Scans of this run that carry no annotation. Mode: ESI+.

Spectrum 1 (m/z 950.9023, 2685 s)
Peak m/z: 88.0720,89.0680,90.1120,110.9681,306.0750,357.1410,606.4330,626.7180,873.3880,932.8580
RA: 100,12,11,2,2,5,3,2,2,4

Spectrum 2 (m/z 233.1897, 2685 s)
Peak m/z: 56.8900,58.8930,95.0031,121.0731,135.0871,149.0681,177.1490,187.1040,190.9850,215.0490
RA: 100,39,35,54,38,29,81,45,51,43

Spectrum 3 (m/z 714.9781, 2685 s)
Peak m/z: 355.6640,383.7460,398.8451,425.7530,440.8260,467.9430,509.8670,578.0411,590.9910,605.0170
RA: 32,52,27,63,28,70,100,42,28,37

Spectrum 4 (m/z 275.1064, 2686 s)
Peak m/z: 56.8990,70.9770,93.0360,95.1210,105.0760,107.0310,123.0790,177.0771,197.0591,257.1941
RA: 20,16,12,21,100,17,19,12,55,24

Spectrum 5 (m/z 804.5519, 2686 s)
Peak m/z: 86.0601,147.0030,184.0741,185.0320,495.1340,547.2941,599.5210,607.4041,621.6041,745.4340
RA: 10,20,44,5,6,5,7,6,100,33

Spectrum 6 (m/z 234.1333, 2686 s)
Peak m/z: 83.0190,89.0350,101.0080,111.0581,129.0101,155.0190,173.0090,198.9850,206.0890,217.1340
RA: 11,11,11,53,16,60,95,13,9,100

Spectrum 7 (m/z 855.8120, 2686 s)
Peak m/z: 95.0741,184.1040,551.5520,552.6110,553.5341,554.5250,579.4991,580.5710,581.5980,582.6140
RA: 14,10,11,23,61,32,11,39,100,94

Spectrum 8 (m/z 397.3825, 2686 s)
Peak m/z: 57.0590,70.9921,94.9991,109.0480,147.1040,148.9920,161.0981,356.6530,356.9691,370.7680
RA: 32,26,22,16,21,16,21,41,34,100

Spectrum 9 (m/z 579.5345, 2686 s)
Peak m/z: 71.0330,72.0180,80.9850,83.0861,85.1021,86.1100,95.0991,96.1300,109.0441,123.0831
RA: 100,27,56,51,65,35,99,38,57,50

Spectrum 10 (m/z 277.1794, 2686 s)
Peak m/z: 57.0551,60.0200,80.9980,136.9531,177.0990,218.8931,221.1251,222.2151,235.9831,260.8510
RA: 82,100,40,39,57,51,54,74,63,29

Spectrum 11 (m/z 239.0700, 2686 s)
Peak m/z: 57.0290,69.0890,73.0160,89.0461,91.0021,95.0190,105.0451,119.1031,123.0451,221.1110
RA: 45,23,44,40,59,27,35,20,21,100

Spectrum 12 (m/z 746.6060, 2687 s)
Peak m/z: 86.1100,124.9870,184.0831,184.9840,286.2801,541.8870,605.4180,622.5140
RA: 3,3,100,2,21,3,5,4

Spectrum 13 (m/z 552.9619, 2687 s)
Peak m/z: 221.0400,240.0260,241.0170,356.7520,383.7730,384.7191,385.3730,426.9710,468.8741,510.9231
RA: 5,5,5,32,7,100,5,37,46,19

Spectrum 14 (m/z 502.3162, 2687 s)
Peak m/z: 74.0230,87.9751,101.9980,119.1600,135.1221,158.8790,308.2341,334.9181,361.2260,467.2591
RA: 13,100,7,13,4,4,8,4,10,4

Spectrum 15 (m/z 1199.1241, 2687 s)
Peak m/z: 111.1291,149.1380,277.0120,321.2480,507.2730,578.0750,579.5690,605.5970,838.7400,1151.0131
RA: 48,30,44,100,29,27,27,66,37,27

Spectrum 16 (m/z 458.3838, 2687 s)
Peak m/z: 73.9690,88.0520,102.0671,127.1111,152.8610,181.0610,203.1660,308.3200,402.1831,458.3890
RA: 21,48,17,100,29,25,37,82,15,52

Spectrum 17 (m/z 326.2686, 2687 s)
Peak m/z: 56.9580,58.9440,61.9490,88.0340,121.0721,164.9861,182.9910,242.0000,284.1900,309.2330
RA: 17,44,8,31,11,11,14,100,13,10

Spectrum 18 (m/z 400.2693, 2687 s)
Peak m/z: 56.9780,71.1010,101.0311,102.0490,111.0440,239.0611,249.2470,267.2150,277.2130,295.1600
RA: 75,32,30,32,33,34,98,100,88,48

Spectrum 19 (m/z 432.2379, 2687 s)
Peak m/z: 69.0170,119.0510,133.0670,135.0170,159.1110,167.0700,167.9560,285.1890,362.1640,414.2880
RA: 3,100,3,28,4,3,5,4,5,4

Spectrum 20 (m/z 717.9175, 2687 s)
Peak m/z: 428.7891,442.8730,443.8890,470.8120,485.7520,495.8440,512.9501,523.5941,580.9371,608.0480
RA: 85,40,33,54,37,34,100,37,68,42

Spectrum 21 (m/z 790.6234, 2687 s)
Peak m/z: 86.1220,88.0710,142.0900,184.0820,185.0500,185.9960,548.8851,649.5891,731.4001,790.6350
RA: 2,2,8,100,14,9,2,2,2,11

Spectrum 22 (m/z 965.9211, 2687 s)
Peak m/z: 85.0830,164.9230,268.9140,333.1521,443.7310,552.5260,567.4710,577.5990,578.4001,663.8461
RA: 100,36,31,33,31,31,39,31,43,36

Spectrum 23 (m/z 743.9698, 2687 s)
Peak m/z: 184.0970,286.1051,414.6700,429.7470,471.7681,498.8040,512.8920,514.0040,540.7930,622.8420
RA: 93,56,29,43,58,59,26,100,71,99

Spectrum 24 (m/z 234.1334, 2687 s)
Peak m/z: 56.9551,81.0150,95.0881,109.0670,121.1100,123.1250,160.9771,179.1021,217.0921,218.2150
RA: 100,6,7,4,4,13,4,100,8,3

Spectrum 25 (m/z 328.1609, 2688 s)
Peak m/z: 56.9721,91.0401,99.0130,149.0771,221.0290,224.9900,227.2140,239.0390,243.9911,328.1570
RA: 7,8,23,6,66,29,7,100,6,76

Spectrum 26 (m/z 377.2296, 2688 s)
Peak m/z: 105.0391,134.8650,149.0140,149.9531,179.0550,185.0801,317.8450,336.0060,336.3090,360.2171
RA: 28,17,15,19,26,27,17,100,37,28

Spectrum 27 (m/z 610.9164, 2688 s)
Peak m/z: 221.0181,239.1820,285.0630,299.0500,300.0051,355.0980,356.0540,468.8860,510.9940,514.7210
RA: 18,25,17,13,11,82,100,15,15,15

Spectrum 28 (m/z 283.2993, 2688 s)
Peak m/z: 54.9281,88.0611,142.0750
RA: 10,36,100

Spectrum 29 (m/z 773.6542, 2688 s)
Peak m/z: 184.1301,185.1300,424.9970,466.7930,508.9651,540.9260,576.9900,589.8990,604.0540,649.5480
RA: 100,10,6,15,15,10,9,6,8,6

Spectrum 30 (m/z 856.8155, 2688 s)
Peak m/z: 183.9930,553.5660,554.5811,555.4250,555.7850,580.5421,581.6511,582.6340,583.5860,673.6020
RA: 29,37,45,20,9,20,55,100,39,20

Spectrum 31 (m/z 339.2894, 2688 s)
Peak m/z: 57.0170,69.0331,70.9981,83.1000,95.0810,97.1241,283.0890,304.2370,322.3480,339.2921
RA: 39,35,22,40,25,45,26,24,32,100

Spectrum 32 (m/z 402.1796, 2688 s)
Peak m/z: 99.0090,100.0320,221.0981,222.1250,225.0410,226.0550,239.1180,240.0520,296.0851,300.0000
RA: 100,29,26,39,66,78,45,45,70,30

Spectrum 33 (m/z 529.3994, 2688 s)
Peak m/z: 85.0591,86.0360,102.0850,103.0920,104.0831,184.0260,258.0531,379.1260,511.3580,511.7961
RA: 4,5,65,11,83,100,5,3,16,4

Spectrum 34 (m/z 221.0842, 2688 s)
Peak m/z: 56.9161,73.0150,74.9990,91.0240,93.0281,121.0830,149.0040,163.1010,177.1001,209.0390
RA: 5,22,9,19,10,4,100,4,5,6

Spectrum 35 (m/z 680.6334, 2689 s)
Peak m/z: 312.1880,471.8540,495.1610,495.5060,551.4140,557.0240,607.3860,662.5341,663.4630,680.6340
RA: 28,5,14,5,27,8,34,12,17,100

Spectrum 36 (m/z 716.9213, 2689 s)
Peak m/z: 385.7541,427.9471,469.9130,484.8600,511.9730,515.7960,522.8200,579.8621,593.1030,606.9570
RA: 67,52,65,48,100,48,40,34,38,40

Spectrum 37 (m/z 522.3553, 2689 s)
Peak m/z: 86.0750,104.1281,163.1001,183.9971,184.9941,301.8980,341.0340,418.8851,470.4531,504.3720
RA: 6,66,5,100,7,5,7,9,6,12

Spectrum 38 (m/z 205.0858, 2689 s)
Peak m/z: 56.9960,114.9270,119.0331,121.8841,132.8980,149.0781,150.1020,163.9450,177.9830,188.0571
RA: 82,46,58,69,75,87,100,57,82,55

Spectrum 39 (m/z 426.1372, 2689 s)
Peak m/z: 85.0420,88.0200,101.0531,228.9630,271.0600,289.0910,349.0591,355.7740,370.2041,384.1171
RA: 7,8,15,74,50,10,19,100,7,11

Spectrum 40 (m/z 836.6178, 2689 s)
Peak m/z: 86.0261,124.9290,146.9560,184.1100,185.0070,538.3180,564.4090,577.6000,654.6500,778.5510
RA: 5,3,3,100,8,5,3,3,28,17

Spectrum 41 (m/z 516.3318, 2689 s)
Peak m/z: 72.9060,91.0930,102.0960,103.0920,119.0460,221.1360,224.8980,225.2640,239.1010,499.3251
RA: 11,10,100,24,19,39,33,9,45,10

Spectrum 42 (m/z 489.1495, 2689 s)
Peak m/z: 74.0880,105.0120,122.9570,328.3170,358.8940,360.7171,400.8340,401.1870,411.0161,418.8990
RA: 60,74,59,18,18,18,36,27,32,100

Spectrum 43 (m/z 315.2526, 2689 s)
Peak m/z: 54.9071,57.0420,81.0420,91.0420,92.0130,121.1080,139.0990,148.9610,203.1100,226.0960
RA: 37,43,34,53,34,51,88,49,100,48

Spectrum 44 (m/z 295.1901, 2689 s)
Peak m/z: 56.9250,72.9901,91.0191,133.0790,221.1210,225.0020,227.0060,229.0331,249.1170,277.0511
RA: 14,20,21,2,5,100,17,2,3,2

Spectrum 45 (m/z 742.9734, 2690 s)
Peak m/z: 184.0390,411.7760,426.7131,453.7580,469.1880,495.7890,510.8290,537.9180,570.7281,619.7550
RA: 49,39,33,36,29,58,44,100,22,51

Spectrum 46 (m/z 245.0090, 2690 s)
Peak m/z: 55.0051,81.0060,83.0350,84.0310,99.0891,121.1390,160.9671,162.9830,217.0620,227.1171
RA: 76,58,69,51,97,47,100,92,35,60

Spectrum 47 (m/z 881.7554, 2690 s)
Peak m/z: 95.0800,577.6040,578.5850,579.6290,580.5491,581.5620,582.5300,606.6801,607.5911,608.5861
RA: 16,17,37,89,100,78,52,42,76,60

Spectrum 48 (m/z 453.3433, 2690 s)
Peak m/z: 109.0861,209.0181,210.2210,226.1490,276.9510,336.1660,343.3010,435.2930,435.6591,435.9850
RA: 11,13,19,11,9,17,10,100,24,10

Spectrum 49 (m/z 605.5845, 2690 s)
Peak m/z: 67.0760,69.0361,71.0920,81.0881,83.0920,85.1151,95.0790,109.1141,111.1230,265.2461
RA: 37,51,53,79,69,42,100,72,39,62

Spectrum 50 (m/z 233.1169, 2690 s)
Peak m/z: 56.9100,94.9880,105.0070,107.1020,131.0710,135.0500,149.0740,163.1351,177.1430,215.0950
RA: 100,35,38,38,45,33,32,31,76,46

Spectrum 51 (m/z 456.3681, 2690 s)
Peak m/z: 74.0340,88.1050,94.9950,102.0280,232.0150,277.2700,357.0121,358.8800,420.4600,421.3840
RA: 24,6,6,100,8,9,7,7,7,7

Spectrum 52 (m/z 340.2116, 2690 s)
Peak m/z: 56.9920,95.0771,100.0981,102.0710,210.1350,213.1290,221.0540,227.1580,249.3050,267.2150
RA: 100,24,53,29,25,34,35,34,33,30

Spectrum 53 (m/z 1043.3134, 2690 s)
Peak m/z: 356.9651,384.7760,426.8930,468.9211,483.7570,510.8890,525.8511,551.9871,552.9170,584.9191
RA: 26,78,56,74,18,50,49,37,100,20

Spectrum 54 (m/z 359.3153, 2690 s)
Peak m/z: 54.9400,71.0950,81.0620,95.0780,97.0510,98.9731,100.0291,177.0480,270.2521,341.2810
RA: 8,13,8,11,7,100,39,10,14,14

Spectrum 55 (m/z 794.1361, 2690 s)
Peak m/z: 102.1180,184.0690,414.6610,490.3040,519.1430,526.4660,550.8240,655.9471,673.9280,715.9960
RA: 43,100,5,5,5,7,12,9,5,8

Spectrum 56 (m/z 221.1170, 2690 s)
Peak m/z: 56.9660,72.9631,73.9741,87.0320,91.0380,92.0520,138.0151,162.0551,165.9961,180.0420
RA: 12,100,53,14,94,69,10,14,11,12

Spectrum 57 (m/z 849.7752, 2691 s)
Peak m/z: 184.0770,549.6180,550.4730,551.4930,552.5571,575.5920,576.5980,577.5250,578.5801,604.6170
RA: 25,27,58,22,37,46,100,21,49,20

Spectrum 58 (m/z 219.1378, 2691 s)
Peak m/z: 54.9540,84.0820,100.0831,101.1050,110.9920,112.0270,129.0740,155.0870,156.0990,174.0800
RA: 18,11,100,17,27,27,10,11,52,24

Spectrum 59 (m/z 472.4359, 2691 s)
Peak m/z: 74.0990,88.1210,100.9660,102.0281,231.2160,284.8151,356.3820,356.8711,384.8590,388.8541
RA: 14,35,13,100,60,17,16,53,24,12

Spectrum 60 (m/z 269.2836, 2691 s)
Peak m/z: 54.9590,56.9101,69.0441,81.0140,83.0171,95.0490,97.0380,99.0881,125.1201,213.1800
RA: 25,11,8,5,7,4,6,100,4,4

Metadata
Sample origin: Homo sapiens
MS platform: Orbitrap Eclipse
Preparation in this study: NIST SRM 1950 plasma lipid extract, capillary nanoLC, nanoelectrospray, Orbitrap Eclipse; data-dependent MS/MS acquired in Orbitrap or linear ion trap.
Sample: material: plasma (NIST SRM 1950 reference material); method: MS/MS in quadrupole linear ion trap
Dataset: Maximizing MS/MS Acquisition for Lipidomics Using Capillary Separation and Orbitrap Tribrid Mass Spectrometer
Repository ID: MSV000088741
